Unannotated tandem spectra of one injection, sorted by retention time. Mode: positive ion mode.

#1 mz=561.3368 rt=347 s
peaks = [
    (89.061,113),
    (125.093,119),
    (199.134,113),
    (307.264,410),
    (345.201,130),
    (558.321,204),
    (558.372,115),
    (558.824,210),
    (559.370,333),
    (561.344,1000)
]

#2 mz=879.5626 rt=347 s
peaks = [
    (255.171,40),
    (375.179,41),
    (562.278,42),
    (781.533,106),
    (875.550,44),
    (876.506,71),
    (876.557,50),
    (877.475,82),
    (877.556,94),
    (879.565,1000)
]

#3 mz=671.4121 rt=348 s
peaks = [
    (227.150,130),
    (229.161,156),
    (349.183,149),
    (651.394,313),
    (668.409,204),
    (668.903,237),
    (669.391,547),
    (669.428,429),
    (669.892,256),
    (671.418,1000)
]

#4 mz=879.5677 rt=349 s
peaks = [
    (87.045,60),
    (259.153,56),
    (293.209,58),
    (680.397,54),
    (781.532,109),
    (876.514,96),
    (877.450,84),
    (877.498,86),
    (877.541,96),
    (879.564,1000)
]

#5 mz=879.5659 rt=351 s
peaks = [
    (184.071,72),
    (199.136,69),
    (451.226,84),
    (781.530,72),
    (782.540,105),
    (875.505,140),
    (876.488,86),
    (877.449,78),
    (877.549,262),
    (879.564,1000)
]

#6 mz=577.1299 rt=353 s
peaks = [
    (89.061,725),
    (149.027,908),
    (163.147,653),
    (193.050,898),
    (307.266,806),
    (335.187,796),
    (370.238,622),
    (393.228,684),
    (574.343,694),
    (575.356,1000)
]

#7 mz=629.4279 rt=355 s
peaks = [
    (215.124,60),
    (307.265,48),
    (323.258,98),
    (591.402,34),
    (609.411,34),
    (626.381,305),
    (626.877,137),
    (627.380,208),
    (627.887,62),
    (629.424,1000)
]

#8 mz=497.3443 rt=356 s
peaks = [
    (184.071,146),
    (185.073,30),
    (307.263,36),
    (308.258,25),
    (478.317,26),
    (494.304,98),
    (495.272,29),
    (495.309,49),
    (495.335,58),
    (497.345,1000)
]

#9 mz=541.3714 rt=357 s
peaks = [
    (87.045,19),
    (121.065,19),
    (133.081,23),
    (215.137,17),
    (357.233,53),
    (401.215,36),
    (538.330,123),
    (538.823,108),
    (539.322,243),
    (541.371,1000)
]

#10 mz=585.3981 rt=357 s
peaks = [
    (127.110,30),
    (307.264,40),
    (323.259,51),
    (569.385,31),
    (582.352,290),
    (582.848,110),
    (582.907,26),
    (583.378,264),
    (583.852,59),
    (585.399,1000)
]

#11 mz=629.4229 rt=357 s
peaks = [
    (133.087,45),
    (307.263,58),
    (323.252,52),
    (423.291,67),
    (626.384,453),
    (626.874,145),
    (627.375,163),
    (627.414,117),
    (627.886,61),
    (629.424,1000)
]

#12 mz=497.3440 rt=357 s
peaks = [
    (184.074,223),
    (227.124,75),
    (307.262,74),
    (324.256,31),
    (433.194,41),
    (494.313,113),
    (494.795,37),
    (495.270,40),
    (495.332,87),
    (497.345,1000)
]

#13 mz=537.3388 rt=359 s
peaks = [
    (89.064,131),
    (117.071,102),
    (171.140,106),
    (227.123,95),
    (281.190,125),
    (307.266,282),
    (323.261,129),
    (465.251,110),
    (535.326,218),
    (537.339,1000)
]

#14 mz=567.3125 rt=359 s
peaks = [
    (85.099,73),
    (87.042,56),
    (227.128,70),
    (379.200,49),
    (433.192,56),
    (564.318,138),
    (564.367,67),
    (565.340,136),
    (565.375,118),
    (567.316,1000)
]

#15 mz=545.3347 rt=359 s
peaks = [
    (213.114,697),
    (227.130,303),
    (307.264,320),
    (357.227,347),
    (383.204,403),
    (401.217,420),
    (475.270,300),
    (527.320,624),
    (542.374,1000),
    (543.327,507)
]

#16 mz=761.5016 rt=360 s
peaks = [
    (133.087,89),
    (153.120,54),
    (184.083,58),
    (199.125,55),
    (757.476,146),
    (758.464,143),
    (759.438,135),
    (759.485,92),
    (759.966,66),
    (761.501,1000)
]

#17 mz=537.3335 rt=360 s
peaks = [
    (135.075,624),
    (200.105,495),
    (227.128,495),
    (231.082,452),
    (245.135,624),
    (293.211,516),
    (307.261,925),
    (482.288,484),
    (534.331,559),
    (535.326,1000)
]

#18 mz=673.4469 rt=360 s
peaks = [
    (135.080,47),
    (137.121,44),
    (149.097,49),
    (307.256,48),
    (467.305,72),
    (485.316,70),
    (670.409,107),
    (670.906,71),
    (671.420,122),
    (673.447,1000)
]

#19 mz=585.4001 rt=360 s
peaks = [
    (133.083,33),
    (211.091,27),
    (221.144,27),
    (307.264,57),
    (311.220,24),
    (529.369,20),
    (582.351,136),
    (582.861,65),
    (583.356,90),
    (585.397,1000)
]

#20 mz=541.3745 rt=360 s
peaks = [
    (127.110,18),
    (279.222,17),
    (307.263,37),
    (521.329,18),
    (522.342,18),
    (538.331,78),
    (538.824,42),
    (539.355,119),
    (539.845,34),
    (541.372,1000)
]

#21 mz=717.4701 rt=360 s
peaks = [
    (199.131,117),
    (215.130,67),
    (227.124,58),
    (307.270,74),
    (337.205,76),
    (714.449,87),
    (714.927,111),
    (715.439,166),
    (715.932,91),
    (717.476,1000)
]

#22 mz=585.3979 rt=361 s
peaks = [
    (89.062,17),
    (109.101,16),
    (177.108,21),
    (199.130,16),
    (307.265,51),
    (308.273,15),
    (582.346,84),
    (582.847,29),
    (583.365,110),
    (585.397,1000)
]

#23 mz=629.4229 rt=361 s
peaks = [
    (89.058,34),
    (121.105,48),
    (133.085,27),
    (307.266,36),
    (612.406,29),
    (626.381,104),
    (626.871,58),
    (627.371,76),
    (627.402,70),
    (629.427,1000)
]

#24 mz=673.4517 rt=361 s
peaks = [
    (323.256,62),
    (485.311,61),
    (653.396,43),
    (655.418,46),
    (669.411,43),
    (670.429,194),
    (670.906,73),
    (671.367,62),
    (671.440,135),
    (673.450,1000)
]

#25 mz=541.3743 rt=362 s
peaks = [
    (133.082,13),
    (177.113,22),
    (307.262,41),
    (507.375,13),
    (525.328,11),
    (538.325,30),
    (538.349,26),
    (538.826,40),
    (539.356,128),
    (541.372,1000)
]

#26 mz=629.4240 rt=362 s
peaks = [
    (89.061,48),
    (109.100,46),
    (125.091,40),
    (177.113,31),
    (307.261,42),
    (561.319,31),
    (626.380,129),
    (626.855,39),
    (627.400,166),
    (629.423,1000)
]

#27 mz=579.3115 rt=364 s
peaks = [
    (133.084,136),
    (139.072,65),
    (151.149,65),
    (209.077,91),
    (307.263,286),
    (308.267,111),
    (545.409,312),
    (576.347,231),
    (577.331,339),
    (579.312,1000)
]

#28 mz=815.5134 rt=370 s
peaks = [
    (89.059,8),
    (271.154,7),
    (375.197,6),
    (729.402,38),
    (730.410,10),
    (811.561,32),
    (812.561,20),
    (813.490,12),
    (813.568,8),
    (815.512,1000)
]

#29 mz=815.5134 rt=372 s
peaks = [
    (199.095,10),
    (287.147,15),
    (419.220,9),
    (523.267,10),
    (567.296,10),
    (729.404,29),
    (730.403,11),
    (811.560,28),
    (812.553,10),
    (815.512,1000)
]

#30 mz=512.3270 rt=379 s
peaks = [
    (89.060,219),
    (133.087,137),
    (177.116,82),
    (210.117,48),
    (327.199,129),
    (333.191,55),
    (509.325,172),
    (509.816,90),
    (510.339,103),
    (512.325,1000)
]

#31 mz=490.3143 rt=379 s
peaks = [
    (89.059,145),
    (133.084,83),
    (134.087,46),
    (177.113,73),
    (210.116,40),
    (221.135,47),
    (479.318,45),
    (487.359,1000),
    (488.365,542),
    (490.310,727)
]

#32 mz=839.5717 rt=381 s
peaks = [
    (89.059,14),
    (184.074,6),
    (835.533,9),
    (835.617,12),
    (836.503,9),
    (836.551,9),
    (836.620,11),
    (837.559,40),
    (837.619,9),
    (839.570,1000)
]

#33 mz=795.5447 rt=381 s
peaks = [
    (774.560,5),
    (791.515,5),
    (791.596,22),
    (792.505,7),
    (792.602,12),
    (793.529,29),
    (795.544,1000)
]

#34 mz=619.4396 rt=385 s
peaks = [
    (245.937,16),
    (247.933,12),
    (331.954,14),
    (393.972,18),
    (455.983,14),
    (475.998,15),
    (477.991,14),
    (540.004,47),
    (558.019,16),
    (619.440,1000)
]

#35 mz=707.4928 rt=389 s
peaks = [
    (704.541,5),
    (707.492,1000)
]

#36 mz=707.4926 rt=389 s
peaks = [
    (707.492,1000)
]

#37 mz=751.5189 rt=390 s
peaks = [
    (747.570,5),
    (751.518,1000)
]

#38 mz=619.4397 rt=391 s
peaks = [
    (540.005,11),
    (619.439,1000)
]

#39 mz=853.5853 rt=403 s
peaks = [
    (89.062,14),
    (127.070,10),
    (169.130,12),
    (669.221,11),
    (849.516,19),
    (849.618,30),
    (850.512,22),
    (851.557,28),
    (851.613,10),
    (853.586,1000)
]

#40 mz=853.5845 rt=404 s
peaks = [
    (133.084,9),
    (199.127,10),
    (215.127,11),
    (227.129,11),
    (227.195,17),
    (355.281,9),
    (849.553,9),
    (850.494,18),
    (851.530,19),
    (853.586,1000)
]

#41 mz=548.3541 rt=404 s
peaks = [
    (89.061,104),
    (97.104,36),
    (133.086,73),
    (177.112,83),
    (221.139,47),
    (537.891,24),
    (545.402,1000),
    (545.847,43),
    (546.408,456),
    (548.354,779)
]

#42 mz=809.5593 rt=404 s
peaks = [
    (89.059,13),
    (373.208,10),
    (805.519,16),
    (805.613,13),
    (806.608,13),
    (807.002,13),
    (807.467,23),
    (807.522,12),
    (807.976,10),
    (809.560,1000)
]

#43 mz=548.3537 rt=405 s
peaks = [
    (89.060,171),
    (133.084,126),
    (166.090,40),
    (177.111,130),
    (184.120,25),
    (545.402,1000),
    (545.849,53),
    (545.877,43),
    (546.405,362),
    (548.354,806)
]

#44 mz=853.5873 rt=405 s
peaks = [
    (133.085,9),
    (849.492,13),
    (849.539,11),
    (849.627,14),
    (850.011,12),
    (851.461,9),
    (851.517,15),
    (851.558,17),
    (851.631,9),
    (853.586,1000)
]

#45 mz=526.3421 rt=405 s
peaks = [
    (85.102,64),
    (89.059,251),
    (133.085,275),
    (177.112,155),
    (221.138,50),
    (327.200,168),
    (509.404,351),
    (510.407,81),
    (523.832,45),
    (526.341,1000)
]

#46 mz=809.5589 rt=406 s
peaks = [
    (184.074,8),
    (241.157,9),
    (308.224,9),
    (805.506,10),
    (805.615,22),
    (806.533,9),
    (807.495,28),
    (807.535,13),
    (808.022,10),
    (809.561,1000)
]

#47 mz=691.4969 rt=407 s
peaks = [
    (89.060,16),
    (133.087,13),
    (177.114,13),
    (227.235,17),
    (687.438,54),
    (687.941,165),
    (688.442,76),
    (688.944,56),
    (689.453,32),
    (691.497,1000)
]

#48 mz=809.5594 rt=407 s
peaks = [
    (133.083,14),
    (805.493,17),
    (805.600,19),
    (806.015,11),
    (806.477,12),
    (806.517,11),
    (806.609,12),
    (807.494,13),
    (807.528,14),
    (809.559,1000)
]

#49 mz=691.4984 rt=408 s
peaks = [
    (89.061,22),
    (133.085,15),
    (184.074,20),
    (687.437,18),
    (687.943,165),
    (688.444,129),
    (688.947,28),
    (689.406,14),
    (689.472,22),
    (691.496,1000)
]

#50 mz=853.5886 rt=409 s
peaks = [
    (85.098,5),
    (307.265,6),
    (325.284,7),
    (660.389,5),
    (849.569,8),
    (850.552,11),
    (850.629,16),
    (851.015,5),
    (851.558,14),
    (853.586,1000)
]

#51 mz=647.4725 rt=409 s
peaks = [
    (89.059,18),
    (184.071,17),
    (283.260,12),
    (643.410,17),
    (643.915,204),
    (644.416,122),
    (644.919,50),
    (645.425,31),
    (645.451,41),
    (647.470,1000)
]

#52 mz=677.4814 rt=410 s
peaks = [
    (85.102,9),
    (89.060,10),
    (177.112,9),
    (184.073,12),
    (674.411,12),
    (674.450,11),
    (674.533,10),
    (675.371,12),
    (675.425,19),
    (677.481,1000)
]

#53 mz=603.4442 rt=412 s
peaks = [
    (89.060,20),
    (133.086,26),
    (283.264,30),
    (599.382,21),
    (599.889,151),
    (600.390,130),
    (600.889,60),
    (601.366,23),
    (601.417,35),
    (603.445,1000)
]

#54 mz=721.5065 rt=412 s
peaks = [
    (89.060,11),
    (133.084,7),
    (177.112,5),
    (184.070,10),
    (283.263,27),
    (718.463,11),
    (719.443,15),
    (719.487,25),
    (721.508,1000)
]

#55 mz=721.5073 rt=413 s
peaks = [
    (89.059,10),
    (184.074,13),
    (283.263,19),
    (717.955,8),
    (718.486,8),
    (718.544,6),
    (719.459,19),
    (719.498,14),
    (721.507,1000)
]

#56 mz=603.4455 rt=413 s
peaks = [
    (89.059,24),
    (133.085,25),
    (177.110,13),
    (283.264,47),
    (599.382,12),
    (599.893,145),
    (600.392,139),
    (600.899,32),
    (601.401,36),
    (603.445,1000)
]

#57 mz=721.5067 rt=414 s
peaks = [
    (87.045,5),
    (133.084,5),
    (184.070,7),
    (309.278,5),
    (717.966,6),
    (718.473,6),
    (718.558,11),
    (719.448,9),
    (719.490,13),
    (721.507,1000)
]

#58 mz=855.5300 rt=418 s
peaks = [
    (89.059,16),
    (283.262,110),
    (284.265,23),
    (851.533,18),
    (851.584,10),
    (852.546,14),
    (853.054,52),
    (853.584,1000),
    (855.531,314)
]

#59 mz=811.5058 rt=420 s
peaks = [
    (133.087,22),
    (177.113,13),
    (283.264,117),
    (284.266,24),
    (808.501,12),
    (808.527,15),
    (809.027,52),
    (809.560,1000),
    (811.504,268)
]

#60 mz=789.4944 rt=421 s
peaks = [
    (89.060,72),
    (133.087,154),
    (177.112,71),
    (265.168,42),
    (283.264,434),
    (284.269,119),
    (787.012,200),
    (787.514,182),
    (787.580,112),
    (789.491,1000)
]

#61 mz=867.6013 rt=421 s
peaks = [
    (283.259,13),
    (307.263,6),
    (849.511,6),
    (863.576,42),
    (863.646,19),
    (864.021,6),
    (864.569,33),
    (865.506,7),
    (865.571,16),
    (867.600,1000)
]

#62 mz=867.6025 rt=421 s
peaks = [
    (283.261,13),
    (309.276,7),
    (863.569,47),
    (863.653,25),
    (864.510,10),
    (864.571,49),
    (864.645,9),
    (865.506,8),
    (865.577,26),
    (867.602,1000)
]

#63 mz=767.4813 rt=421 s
peaks = [
    (89.058,12),
    (133.085,17),
    (177.112,11),
    (283.263,100),
    (284.265,18),
    (764.483,14),
    (764.999,40),
    (765.533,1000),
    (767.478,205)
]

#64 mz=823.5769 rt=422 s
peaks = [
    (134.089,6),
    (210.119,7),
    (283.265,47),
    (819.546,38),
    (819.630,7),
    (819.994,8),
    (820.543,27),
    (820.630,9),
    (821.554,16),
    (823.575,1000)
]

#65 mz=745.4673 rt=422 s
peaks = [
    (89.059,115),
    (133.085,209),
    (177.114,52),
    (221.138,80),
    (283.263,535),
    (284.269,98),
    (483.362,46),
    (742.986,114),
    (743.490,337),
    (745.464,1000)
]

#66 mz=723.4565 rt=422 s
peaks = [
    (89.059,18),
    (133.086,19),
    (177.112,18),
    (221.140,12),
    (283.263,85),
    (284.267,20),
    (720.452,13),
    (720.971,31),
    (721.508,1000),
    (723.455,171)
]

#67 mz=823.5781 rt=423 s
peaks = [
    (133.083,6),
    (199.135,6),
    (283.264,6),
    (393.236,5),
    (819.480,7),
    (819.541,25),
    (819.627,23),
    (820.545,41),
    (821.551,24),
    (823.576,1000)
]

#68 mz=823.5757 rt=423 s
peaks = [
    (133.084,7),
    (283.263,9),
    (307.260,8),
    (819.544,49),
    (819.618,11),
    (820.492,9),
    (820.549,46),
    (820.627,9),
    (821.553,23),
    (823.576,1000)
]

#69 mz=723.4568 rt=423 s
peaks = [
    (89.059,15),
    (133.086,11),
    (177.112,15),
    (283.263,103),
    (284.267,20),
    (720.445,12),
    (720.975,38),
    (721.508,1000),
    (723.452,218)
]

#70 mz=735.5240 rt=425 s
peaks = [
    (133.085,9),
    (177.114,11),
    (283.265,20),
    (731.489,14),
    (732.447,6),
    (732.498,31),
    (733.461,20),
    (733.497,24),
    (733.959,7),
    (735.525,1000)
]

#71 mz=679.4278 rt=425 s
peaks = [
    (89.060,16),
    (133.087,22),
    (177.112,26),
    (283.262,130),
    (284.267,22),
    (307.263,14),
    (315.282,14),
    (676.946,45),
    (677.481,1000),
    (679.425,312)
]

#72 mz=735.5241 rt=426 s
peaks = [
    (283.259,9),
    (307.260,6),
    (731.495,18),
    (732.502,21),
    (733.462,20),
    (735.523,1000)
]

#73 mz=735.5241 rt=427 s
peaks = [
    (87.049,6),
    (177.112,5),
    (731.492,21),
    (732.489,23),
    (732.569,12),
    (733.453,13),
    (733.501,27),
    (735.522,1000)
]

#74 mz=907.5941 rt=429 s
peaks = [
    (133.084,13),
    (241.256,7),
    (309.279,18),
    (310.281,11),
    (625.345,8),
    (903.648,8),
    (904.580,7),
    (905.539,7),
    (905.595,13),
    (907.596,1000)
]

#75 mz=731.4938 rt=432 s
peaks = [
    (85.101,17),
    (89.060,15),
    (103.074,10),
    (175.133,9),
    (449.238,11),
    (728.438,13),
    (728.940,13),
    (729.422,18),
    (729.490,19),
    (731.491,1000)
]

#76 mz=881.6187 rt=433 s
peaks = [
    (89.060,11),
    (133.084,18),
    (309.278,23),
    (623.483,11),
    (877.572,25),
    (877.654,13),
    (878.565,27),
    (879.552,24),
    (879.609,20),
    (881.618,1000)
]

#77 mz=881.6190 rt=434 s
peaks = [
    (89.060,10),
    (133.084,11),
    (819.541,14),
    (877.543,33),
    (877.598,14),
    (877.671,17),
    (878.553,31),
    (878.617,13),
    (879.556,33),
    (881.616,1000)
]

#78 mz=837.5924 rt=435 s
peaks = [
    (184.076,15),
    (309.282,16),
    (833.510,20),
    (833.575,13),
    (834.023,17),
    (834.528,19),
    (834.566,20),
    (835.525,31),
    (835.573,16),
    (837.590,1000)
]

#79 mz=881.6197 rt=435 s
peaks = [
    (309.272,12),
    (877.546,16),
    (877.603,15),
    (877.659,23),
    (878.530,18),
    (878.562,19),
    (878.652,15),
    (879.531,20),
    (879.575,23),
    (881.616,1000)
]

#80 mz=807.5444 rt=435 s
peaks = [
    (184.075,13),
    (283.259,13),
    (309.281,14),
    (551.308,18),
    (803.504,11),
    (803.600,20),
    (804.505,16),
    (805.010,12),
    (805.546,25),
    (807.546,1000)
]

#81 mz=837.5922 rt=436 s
peaks = [
    (89.062,10),
    (309.276,10),
    (833.448,11),
    (833.534,23),
    (834.476,13),
    (834.546,21),
    (835.513,21),
    (835.575,31),
    (835.629,10),
    (837.591,1000)
]

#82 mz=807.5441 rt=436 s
peaks = [
    (184.071,10),
    (283.261,13),
    (551.304,10),
    (803.543,8),
    (803.594,13),
    (804.514,22),
    (804.596,11),
    (805.011,19),
    (805.524,19),
    (807.545,1000)
]

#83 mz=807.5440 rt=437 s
peaks = [
    (184.072,13),
    (283.262,17),
    (284.269,12),
    (803.584,9),
    (804.511,35),
    (805.015,28),
    (805.521,19),
    (805.589,7),
    (806.019,8),
    (807.544,1000)
]

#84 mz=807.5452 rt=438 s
peaks = [
    (184.073,17),
    (283.264,19),
    (284.267,22),
    (551.303,10),
    (803.605,12),
    (804.515,33),
    (805.015,22),
    (805.525,18),
    (806.021,10),
    (807.545,1000)
]

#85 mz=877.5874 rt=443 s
peaks = [
    (89.061,11),
    (133.084,20),
    (309.275,16),
    (310.285,17),
    (595.335,19),
    (873.636,21),
    (874.527,11),
    (874.639,17),
    (875.555,25),
    (877.585,1000)
]

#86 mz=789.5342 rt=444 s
peaks = [
    (85.099,9),
    (215.124,7),
    (309.281,13),
    (310.279,9),
    (507.280,16),
    (785.573,10),
    (786.481,8),
    (786.581,12),
    (787.515,10),
    (789.534,1000)
]

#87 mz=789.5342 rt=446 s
peaks = [
    (177.103,8),
    (283.257,8),
    (309.281,14),
    (310.283,18),
    (311.289,10),
    (507.276,13),
    (785.586,14),
    (787.469,9),
    (787.519,8),
    (789.534,1000)
]

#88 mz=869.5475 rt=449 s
peaks = [
    (89.060,20),
    (133.084,35),
    (177.112,26),
    (311.294,376),
    (312.297,75),
    (865.591,76),
    (866.596,58),
    (867.068,127),
    (867.572,111),
    (869.544,1000)
]

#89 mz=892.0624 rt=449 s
peaks = [
    (133.086,34),
    (177.114,34),
    (311.293,356),
    (312.297,77),
    (859.060,21),
    (888.581,31),
    (889.081,162),
    (889.582,176),
    (890.081,86),
    (892.060,1000)
]

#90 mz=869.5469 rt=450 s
peaks = [
    (133.086,47),
    (309.277,33),
    (311.295,333),
    (312.297,70),
    (865.585,110),
    (866.589,69),
    (866.636,51),
    (867.066,186),
    (867.571,170),
    (869.544,1000)
]

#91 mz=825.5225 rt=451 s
peaks = [
    (89.059,28),
    (133.087,45),
    (177.111,33),
    (311.294,337),
    (312.295,63),
    (821.558,61),
    (822.576,35),
    (823.044,183),
    (823.545,198),
    (825.519,1000)
]

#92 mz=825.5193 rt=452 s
peaks = [
    (89.059,72),
    (133.087,46),
    (177.111,30),
    (311.295,384),
    (312.299,90),
    (821.558,87),
    (822.561,63),
    (823.039,150),
    (823.545,199),
    (825.518,1000)
]

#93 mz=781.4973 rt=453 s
peaks = [
    (133.086,38),
    (177.112,34),
    (221.138,35),
    (311.294,369),
    (312.299,114),
    (777.543,63),
    (778.545,42),
    (779.014,141),
    (779.515,141),
    (781.492,1000)
]

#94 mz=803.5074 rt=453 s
peaks = [
    (89.061,45),
    (133.086,52),
    (177.112,19),
    (221.138,17),
    (311.295,411),
    (312.297,87),
    (771.024,16),
    (801.025,173),
    (801.531,195),
    (803.504,1000)
]

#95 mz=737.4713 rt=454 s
peaks = [
    (89.060,33),
    (133.085,59),
    (177.111,47),
    (311.295,324),
    (312.298,83),
    (733.505,44),
    (734.526,25),
    (734.989,155),
    (735.493,139),
    (737.467,1000)
]

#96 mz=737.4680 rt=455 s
peaks = [
    (89.059,25),
    (133.086,25),
    (177.112,31),
    (311.295,255),
    (312.297,64),
    (733.512,43),
    (734.515,39),
    (734.988,171),
    (735.490,146),
    (737.466,1000)
]

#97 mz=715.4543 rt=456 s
peaks = [
    (89.060,20),
    (133.085,36),
    (177.112,39),
    (221.139,17),
    (311.294,244),
    (312.299,66),
    (704.459,14),
    (712.975,158),
    (713.474,138),
    (715.453,1000)
]

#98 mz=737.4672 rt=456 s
peaks = [
    (89.059,25),
    (133.087,34),
    (311.295,295),
    (312.298,57),
    (313.300,20),
    (733.508,68),
    (734.512,61),
    (734.986,111),
    (735.494,95),
    (737.466,1000)
]

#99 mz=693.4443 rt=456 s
peaks = [
    (89.059,41),
    (133.085,47),
    (221.136,23),
    (311.293,344),
    (312.298,60),
    (689.482,29),
    (690.482,48),
    (690.964,102),
    (691.465,79),
    (693.440,1000)
]

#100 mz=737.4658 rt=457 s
peaks = [
    (133.085,33),
    (177.107,22),
    (309.285,18),
    (311.294,230),
    (312.301,55),
    (733.508,89),
    (734.511,127),
    (734.987,138),
    (735.494,171),
    (737.467,1000)
]
